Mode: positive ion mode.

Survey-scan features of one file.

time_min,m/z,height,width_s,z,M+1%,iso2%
15.31,512.513,6.2e1,29,-,-,-
15.31,568.569,6.0e1,8,-,-,-
15.31,609.610,3.5e1,4,-,-,-
15.31,637.635,2.6e1,9,-,-,-
15.31,687.626,1.7e1,7,-,-,-
15.31,167.982,1.3e1,8,-,-,-
15.31,481.450,1.2e1,4,-,-,-
15.32,582.579,6.2e1,14,-,-,-
15.32,664.664,4.1e1,5,-,-,-
15.32,625.643,3.0e1,8,-,-,-
15.32,499.497,2.5e1,4,-,-,-
15.32,547.494,2.3e1,4,-,-,-
15.32,684.630,2.2e1,4,-,-,-
15.32,178.990,1.5e1,6,-,-,-
15.33,539.527,4.1e1,9,-,-,-
15.33,586.525,3.9e1,4,-,-,-
15.33,577.548,3.7e1,3,-,-,-
15.33,698.642,2.0e1,8,-,-,-
15.33,507.269,1.7e1,7,-,-,-
15.33,726.674,1.6e1,5,-,-,-
15.34,620.602,6.8e1,4,-,-,-
15.34,662.635,5.2e1,10,-,-,-
15.34,559.126,5.0e1,3,-,-,-
15.34,674.646,4.4e1,3,-,-,-
15.34,558.506,3.6e1,6,-,-,-
15.34,143.064,2.4e1,9,-,-,-
15.34,759.573,2.4e1,4,-,-,-
15.34,601.537,2.3e1,9,-,-,-
15.34,716.688,2.0e1,5,-,-,-
15.34,137.964,1.6e1,12,-,-,-
15.35,608.598,6.4e1,10,1,47,-
15.35,145.953,4.8e1,4,-,-,-
15.35,492.440,3.6e1,11,-,-,-
15.35,513.512,2.3e1,4,-,-,-
15.35,103.957,2.0e1,11,-,-,-
15.35,493.460,2.0e1,6,-,-,-
15.35,147.952,1.4e1,5,-,-,-
15.35,102.090,1.1e1,6,-,-,-
15.36,560.513,5.9e1,4,-,-,-
15.36,610.626,5.6e1,6,-,-,-
15.36,600.548,4.8e1,4,-,-,-
15.36,572.516,4.4e1,4,-,-,-
15.36,561.513,3.8e1,19,-,-,-
15.36,589.542,3.6e1,14,-,-,-
15.36,605.568,3.5e1,9,-,-,-
15.36,611.619,2.8e1,5,-,-,-
15.36,631.584,2.8e1,3,-,-,-
15.36,495.464,2.2e1,8,-,-,-
15.36,634.617,6.5e1,4,-,-,-
15.36,624.632,4.6e1,3,-,-,-
15.36,518.460,3.6e1,10,-,-,-
15.36,573.518,2.8e1,7,-,-,-
15.36,284.909,1.7e1,3,-,-,-
15.36,557.471,1.5e1,4,-,-,-
15.36,476.409,1.5e1,4,-,-,-
15.37,540.546,6.8e1,12,-,-,-
15.37,427.291,6.4e1,7,-,-,-
15.37,115.962,4.4e1,7,-,-,-
15.37,504.451,3.5e1,5,-,-,-
15.37,603.560,2.7e1,13,-,-,-
15.37,186.138,1.2e1,5,-,-,-
15.38,509.489,3.5e1,10,-,-,-
15.38,146.981,2.9e1,7,-,-,-
15.38,693.692,1.9e1,5,-,-,-
15.38,481.457,1.4e1,4,-,-,-
15.39,622.618,6.3e1,28,-,-,-
15.39,634.610,6.2e1,11,-,-,-
15.39,588.547,6.1e1,11,-,-,-
15.39,565.538,5.5e1,9,-,-,-
15.39,579.564,4.5e1,5,-,-,-
15.39,658.617,3.8e1,4,-,-,-
15.39,617.579,3.0e1,10,-,-,-
15.39,718.702,2.1e1,6,-,-,-
15.39,454.427,1.8e1,5,-,-,-
15.39,384.275,1.1e1,3,-,-,-
15.39,185.110,9.1e0,4,-,-,-
15.40,618.592,6.1e1,5,-,-,-
15.40,604.562,5.9e1,7,-,-,-
15.40,482.466,4.4e1,3,-,-,-
15.40,601.551,2.3e1,9,-,-,-
15.40,643.586,1.9e1,4,-,-,-
15.40,488.409,1.1e1,4,-,-,-
15.41,145.955,5.7e1,17,-,-,-
15.41,570.588,3.1e1,3,-,-,-
15.42,498.496,4.8e1,24,-,-,-
15.42,595.590,3.8e1,15,-,-,-
15.42,226.948,2.5e1,7,-,-,-
15.42,136.020,1.3e1,3,-,-,-
15.42,484.484,4.3e1,15,-,-,-
15.42,556.557,3.5e1,6,-,-,-
15.42,649.637,3.4e1,8,-,-,-
15.42,466.423,2.7e1,11,-,-,-
15.42,468.443,2.6e1,5,-,-,-
15.42,399.311,1.4e1,4,-,-,-
15.42,101.965,1.3e1,3,-,-,-
15.42,751.496,9.1e0,4,-,-,-
15.43,532.478,5.1e1,19,-,-,-
15.43,621.600,4.5e1,12,-,-,-
15.43,537.520,4.5e1,11,-,-,-
15.43,535.494,3.8e1,7,-,-,-
